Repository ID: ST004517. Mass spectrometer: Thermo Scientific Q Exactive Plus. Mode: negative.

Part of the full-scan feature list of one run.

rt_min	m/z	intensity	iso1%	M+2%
7.24	364.188	1.1e5	-	-
7.25	231.124	1.1e5	-	-
7.26	218.086	2.7e5	9	-
7.26	468.247	2.6e5	24	-
7.27	146.966	4.8e5	-	-
7.27	299.198	1.3e5	19	-
7.28	89.024	1.0e6	-	-
7.29	273.135	1.1e5	15	-
7.30	627.409	2.8e5	35	7
7.30	610.419	1.3e5	38	-
7.30	280.088	1.0e5	-	-
7.30	245.093	9.5e5	14	-
7.30	255.124	1.6e5	16	-
7.30	627.300	1.3e5	34	-
7.30	289.083	1.2e5	16	-
7.31	203.129	2.7e5	10	-
7.32	305.151	5.4e5	15	2
7.32	171.066	1.9e5	9	-
7.32	243.124	9.2e4	12	-
7.33	246.075	1.7e5	26	-
7.34	567.136	1.5e5	27	-
7.34	389.125	2.6e5	22	-
7.34	348.193	1.8e5	19	-
7.34	361.224	1.8e5	22	-
7.36	617.303	1.6e5	28	-
7.39	407.060	1.0e5	19	-
7.40	316.167	2.1e5	16	-
7.40	424.050	1.3e5	20	-
7.41	236.093	9.7e4	15	-
7.43	696.366	2.5e5	32	9
7.44	537.126	1.0e5	26	-
7.45	693.355	6.0e5	32	8
7.45	710.346	1.0e5	36	9
7.46	595.131	3.9e5	34	8
7.46	540.304	1.9e5	26	-
7.48	272.054	6.9e5	13	-
7.48	289.044	5.4e5	11	-
7.48	431.122	4.2e5	28	4
7.48	158.061	3.2e5	-	-
7.48	205.065	1.5e5	-	-
